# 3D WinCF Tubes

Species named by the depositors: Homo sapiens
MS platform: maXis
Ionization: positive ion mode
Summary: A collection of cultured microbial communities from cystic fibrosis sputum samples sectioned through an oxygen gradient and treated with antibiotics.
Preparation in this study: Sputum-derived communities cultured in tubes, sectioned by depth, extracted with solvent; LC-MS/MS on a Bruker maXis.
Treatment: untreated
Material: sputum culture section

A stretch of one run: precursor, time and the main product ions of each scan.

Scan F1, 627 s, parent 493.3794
STRONG, over 50%: 405.327, 433.322 | MEDIUM, 15 to 50%: 253.041, 309.101, 365.163, 406.329, 434.326, 451.335 | WEAK, up to 15%: 87.046, 120.075, 168.084, 182.080, 189.050, 254.050, 255.046, 268.303, 283.266, 332.298, 360.238, 363.179, 375.214, 394.438, 398.888, 405.375, 406.374, 424.902, 434.374, 461.431

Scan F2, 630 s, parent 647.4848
STRONG, over 50%: 264.268, 647.483 | MEDIUM, 15 to 50%: 252.266, 262.253, 265.274, 282.277 | WEAK, up to 15%: 95.085, 97.066, 167.142, 189.052, 198.148, 248.240, 256.230, 279.225, 284.279, 313.283, 333.198, 345.126, 368.379, 372.239, 382.316, 513.214, 519.376, 580.986, 588.559, 590.555, 643.617, 645.473

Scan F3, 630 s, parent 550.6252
STRONG, over 50%: 550.626 | MEDIUM, 15 to 50%: 133.082, 282.279, 299.305, 314.306, 327.200 | WEAK, up to 15%: 85.100, 123.040, 173.128, 186.125, 189.112, 221.139, 231.074, 247.129, 255.296, 264.270, 278.978, 281.294, 282.305, 283.325, 285.302, 313.287, 369.257, 408.319, 429.230, 490.310, 530.524, 547.328

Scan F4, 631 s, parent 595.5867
STRONG, over 50%: 310.310 | MEDIUM, 15 to 50%: 283.278, 309.331, 311.313, 311.359, 327.335 | WEAK, up to 15%: 117.090, 131.056, 133.087, 157.127, 166.046, 172.175, 190.103, 208.172, 246.252, 253.229, 261.177, 265.266, 268.305, 283.308, 286.183, 293.145, 328.351, 406.281, 439.209, 443.335, 455.331, 477.225

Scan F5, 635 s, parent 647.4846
STRONG, over 50%: 264.268, 647.486 | MEDIUM, 15 to 50%: 282.278, 313.274, 335.218, 645.473 | WEAK, up to 15%: 48.933, 91.115, 99.083, 110.108, 123.113, 133.085, 191.135, 235.203, 249.181, 250.254, 280.262, 291.253, 295.181, 309.168, 337.232, 391.239, 392.289, 397.392, 415.311, 509.552, 537.545, 644.537

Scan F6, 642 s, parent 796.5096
STRONG, over 50%: 738.550 | MEDIUM, 15 to 50%: 95.083, 146.985, 204.150, 233.170, 531.414, 577.514, 666.512, 739.550 | WEAK, up to 15%: 87.045, 157.105, 200.120, 203.126, 210.920, 261.219, 265.253, 283.262, 286.186, 315.227, 337.167, 427.273, 435.298, 452.333, 547.029, 602.510, 653.546, 656.568, 671.474

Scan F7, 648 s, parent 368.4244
STRONG, over 50%: 368.425 | MEDIUM, 15 to 50%: 123.113 | WEAK, up to 15%: 82.942, 84.047, 101.057, 106.073, 109.098, 124.083, 139.102, 165.082, 173.139, 225.127, 227.136, 241.166, 242.170, 249.111, 298.145, 324.329, 325.330, 326.247, 366.321

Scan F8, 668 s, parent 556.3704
STRONG, over 50%: 89.063, 118.973, 127.142, 139.105, 143.069, 161.200, 176.065, 196.114, 226.247, 251.178, 253.116, 254.252, 254.275, 269.078, 282.286, 283.048, 283.262, 299.304, 312.336, 394.943, 429.316, 445.481, 458.407, 471.403, 496.360, 514.409, 554.198, 554.566

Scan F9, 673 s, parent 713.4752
STRONG, over 50%: 193.159, 363.171, 419.237, 475.299 | MEDIUM, 15 to 50%: 117.090, 194.162, 221.159, 308.112, 364.178, 420.238, 476.298, 497.280, 710.599, 710.634 | WEAK, up to 15%: 136.093, 137.093, 141.083, 169.057, 175.098, 184.072, 200.123, 358.252, 374.906, 445.300, 510.256, 604.546, 647.556, 711.634

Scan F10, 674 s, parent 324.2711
STRONG, over 50%: 324.272 | MEDIUM, 15 to 50%: 82.047, 99.013, 101.011, 112.023 | WEAK, up to 15%: 105.067, 108.081, 125.064, 127.017, 158.071, 172.087, 190.136, 196.119, 211.131, 215.028, 224.150, 233.034, 234.182, 236.106, 248.106, 251.064, 252.177, 267.118, 310.323, 322.246

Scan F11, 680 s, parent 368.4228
STRONG, over 50%: 368.428 | MEDIUM, 15 to 50%: 324.325, 325.327 | WEAK, up to 15%: 97.078, 107.058, 108.087, 109.104, 110.101, 146.109, 149.085, 156.134, 168.084, 172.214, 175.075, 204.119, 216.145, 216.921, 230.039, 236.931, 238.160, 240.093, 282.279, 321.123, 350.681

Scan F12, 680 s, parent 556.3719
STRONG, over 50%: 137.133, 264.263, 326.930 | MEDIUM, 15 to 50%: 85.100, 94.064, 131.047, 133.083, 153.131, 185.139, 205.117, 249.171, 255.286, 261.225, 268.742, 270.279, 280.264, 283.322, 286.136, 298.303, 300.267, 300.329, 342.028, 365.189, 369.173, 484.461, 496.400, 509.385, 538.530

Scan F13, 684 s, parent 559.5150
STRONG, over 50%: 559.517 | MEDIUM, 15 to 50%: 181.102, 203.146, 322.353, 416.353, 514.427 | WEAK, up to 15%: 100.108, 117.096, 159.074, 167.042, 174.048, 179.143, 195.099, 209.117, 213.160, 225.166, 226.953, 282.289, 283.262, 308.291, 323.342, 337.218, 344.902, 458.415, 459.394, 538.406, 556.536, 556.574

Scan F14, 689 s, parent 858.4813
STRONG, over 50%: 119.086, 427.250 | MEDIUM, 15 to 50%: 129.060, 138.110, 281.134, 389.178, 413.216, 415.211, 428.247, 429.246, 573.301 | WEAK, up to 15%: 91.052, 120.088, 135.080, 177.000, 245.118, 253.126, 279.015, 325.093, 358.210, 385.210, 388.126, 395.108, 431.660, 554.474, 579.545, 789.510, 841.460

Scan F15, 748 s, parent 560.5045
STRONG, over 50%: 560.507 | MEDIUM, 15 to 50%: 61.025, 87.042, 89.058, 133.087, 149.024, 177.021, 177.072, 177.132, 191.025, 209.125, 210.121, 216.149, 252.158, 256.263, 257.138, 264.277, 276.157, 299.294, 352.724, 416.336, 476.995, 507.480, 557.516, 558.575 | WEAK, up to 15%: 226.953, 271.136, 321.177

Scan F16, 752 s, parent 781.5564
STRONG, over 50%: 184.072 | MEDIUM, 15 to 50%: 86.097, 87.045, 96.057, 108.085, 125.162, 146.980, 147.985, 227.127, 233.171, 264.264, 265.265, 283.265, 313.275, 461.277, 468.382, 483.370, 534.415, 576.607, 577.516, 597.477, 629.545, 721.469, 723.491, 749.626, 781.547 | WEAK, up to 15%: 203.124, 778.518

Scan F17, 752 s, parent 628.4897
STRONG, over 50%: 560.502 | MEDIUM, 15 to 50%: 313.269, 561.501 | WEAK, up to 15%: 95.083, 97.104, 109.096, 131.034, 137.131, 171.136, 213.158, 233.174, 262.171, 264.265, 265.195, 266.145, 301.050, 306.204, 314.284, 327.251, 337.282, 560.407, 560.793, 561.658, 562.505, 562.560, 574.408, 576.508, 593.535

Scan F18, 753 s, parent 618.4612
STRONG, over 50%: 560.500 | MEDIUM, 15 to 50%: 561.504, 562.505, 615.571, 616.617 | WEAK, up to 15%: 88.048, 105.034, 117.097, 127.145, 133.085, 177.130, 212.247, 217.123, 240.093, 246.743, 252.275, 275.900, 276.914, 283.260, 286.204, 310.319, 353.277, 357.331, 473.295, 487.108, 555.585, 559.889, 616.575

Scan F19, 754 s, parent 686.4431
STRONG, over 50%: 560.500 | MEDIUM, 15 to 50%: 265.276, 282.275, 561.502, 562.519 | WEAK, up to 15%: 85.098, 87.042, 107.089, 115.085, 145.076, 166.056, 187.818, 228.039, 327.329, 359.159, 368.452, 370.353, 377.172, 383.320, 404.340, 444.164, 475.256, 515.545, 532.321, 559.508, 561.056, 575.461, 648.341

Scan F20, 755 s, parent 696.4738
STRONG, over 50%: 560.497 | MEDIUM, 15 to 50%: 561.499 | WEAK, up to 15%: 87.045, 90.974, 130.935, 137.142, 163.075, 181.045, 203.129, 204.147, 265.114, 278.102, 295.180, 310.136, 349.264, 383.331, 396.203, 408.294, 423.291, 425.331, 435.380, 559.784, 562.507, 565.513, 584.469, 632.549, 693.608, 694.616

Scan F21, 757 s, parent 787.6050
STRONG, over 50%: 184.073 | MEDIUM, 15 to 50%: 86.095, 185.076, 560.496, 561.508 | WEAK, up to 15%: 87.042, 115.078, 117.092, 125.094, 175.135, 188.222, 189.105, 198.854, 203.122, 248.237, 253.065, 263.166, 284.259, 342.322, 491.371, 575.499, 599.502, 601.514, 602.510, 650.529, 685.588, 783.574, 784.603

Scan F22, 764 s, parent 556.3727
STRONG, over 50%: 155.059, 176.068, 189.028, 226.957, 254.244, 256.301, 276.276, 279.019, 283.195, 327.208, 376.320, 552.626, 554.571 | MEDIUM, 15 to 50%: 125.135, 175.043, 239.152, 266.294, 282.320, 365.148, 413.401, 415.072, 492.118, 502.536, 515.384, 521.617, 553.562, 554.426, 554.616

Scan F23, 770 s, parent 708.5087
STRONG, over 50%: 551.328, 552.330, 607.385, 663.452, 664.447 | MEDIUM, 15 to 50%: 184.075, 495.264, 496.261, 565.811, 608.390, 609.392 | WEAK, up to 15%: 171.034, 186.076, 260.172, 314.108, 334.750, 357.195, 363.170, 395.364, 437.319, 439.199, 477.359, 487.295, 510.548, 551.449, 553.339, 687.504, 706.577

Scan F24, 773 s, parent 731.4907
STRONG, over 50%: 686.440, 687.438 | MEDIUM, 15 to 50%: 184.072 | WEAK, up to 15%: 53.036, 87.044, 95.087, 131.034, 184.105, 185.077, 195.124, 261.171, 277.215, 319.210, 416.348, 530.956, 561.507, 607.379, 618.521, 664.466, 674.614, 675.603, 685.433, 686.519, 687.302, 688.444, 689.498, 704.434, 731.483

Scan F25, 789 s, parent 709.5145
STRONG, over 50%: 495.265, 551.327, 607.387, 608.395, 663.451, 664.463 | MEDIUM, 15 to 50%: 184.072, 185.074, 496.265, 552.328, 553.335, 609.408, 643.517 | WEAK, up to 15%: 164.016, 219.210, 243.124, 271.100, 439.206, 440.216, 508.614, 534.465, 607.756, 607.830, 609.497, 644.556, 650.490, 663.088, 665.456

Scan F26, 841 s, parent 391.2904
STRONG, over 50%: 149.026 | MEDIUM, 15 to 50%: 150.033 | WEAK, up to 15%: 87.041, 95.085, 97.973, 150.950, 151.028, 165.126, 173.127, 209.943, 218.030, 238.935, 255.968, 264.941, 273.128, 276.116, 301.860, 325.171, 327.174, 347.189, 349.846
